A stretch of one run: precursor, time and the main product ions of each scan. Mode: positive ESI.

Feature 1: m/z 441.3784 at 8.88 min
+++, >30%: 441.384
++, 10-30%: 287.247, 438.359
+, <10%: 95.089, 109.104, 135.085, 135.120, 137.136, 175.153, 189.172, 205.205, 215.185, 233.195, 235.176, 333.118, 389.182, 423.374, 439.358

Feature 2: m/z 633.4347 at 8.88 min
+++, >30%: 633.439
++, 10-30%: 631.437
+, <10%: 101.064, 149.065, 158.972, 226.959, 337.113, 386.384, 608.063, 608.398, 630.426, 630.473, 630.937, 631.873

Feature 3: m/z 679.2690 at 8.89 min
+++, >30%: 337.114, 365.147
++, 10-30%: 366.149, 677.463
+, <10%: 338.117, 367.154, 675.471, 675.512, 675.965, 676.471, 676.963

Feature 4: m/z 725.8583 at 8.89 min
+++, >30%: 725.851
++, 10-30%: 723.512
+, <10%: 99.086, 175.139, 337.109, 380.254, 389.266, 409.277, 438.306, 496.344, 593.341, 621.341, 706.506, 722.503, 723.001, 723.409, 723.983, 724.158

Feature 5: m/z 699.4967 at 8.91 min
+++, >30%: 699.496
+, <10%: 117.094, 175.138, 226.960, 306.295, 337.129, 349.189, 409.282, 459.339, 670.473, 681.444, 695.992, 696.116, 696.462, 696.783, 696.980, 697.476, 697.981

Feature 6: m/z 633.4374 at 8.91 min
+++, >30%: 631.440, 633.438
+, <10%: 101.064, 118.977, 226.958, 608.066, 608.401, 630.430, 630.948

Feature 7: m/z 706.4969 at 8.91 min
+++, >30%: 365.145, 703.519, 706.497
++, 10-30%: 670.473, 670.978, 704.524
+, <10%: 226.959, 337.114, 366.147, 447.305, 661.466, 669.466, 669.953, 681.452, 702.970, 703.406, 703.452, 704.974

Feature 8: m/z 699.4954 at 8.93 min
+++, >30%: 699.495
+, <10%: 117.094, 175.137, 233.181, 337.113, 349.196, 371.253, 389.261, 447.304, 459.337, 505.349, 669.462, 679.475, 696.462, 696.978, 697.474, 697.529, 697.986

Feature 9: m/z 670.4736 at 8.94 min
+++, >30%: 670.474
+, <10%: 233.086, 365.138, 459.344, 619.429, 652.427, 666.761, 667.100, 667.427, 667.519, 667.771, 667.893, 667.970, 668.098, 668.478, 668.539, 668.913, 668.964

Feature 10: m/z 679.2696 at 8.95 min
+++, >30%: 337.114, 365.146
++, 10-30%: 366.150
+, <10%: 226.956, 338.116, 367.149, 675.964, 676.462, 677.466

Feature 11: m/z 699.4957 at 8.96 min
+++, >30%: 699.496
+, <10%: 117.095, 175.138, 447.307, 697.480, 697.983

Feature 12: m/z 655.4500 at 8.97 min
+++, >30%: 337.115, 338.118, 655.450
++, 10-30%: 652.425, 653.454
+, <10%: 87.046, 305.162, 311.303, 339.120, 603.429, 632.440, 632.950, 633.437, 652.095, 652.757, 652.942, 653.091, 653.786

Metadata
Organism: Homo sapiens
Instrument: impact
Run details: method: C18 RP-UHPLC, positive mode, Bruker Maxis Impact; material: Stool
Study: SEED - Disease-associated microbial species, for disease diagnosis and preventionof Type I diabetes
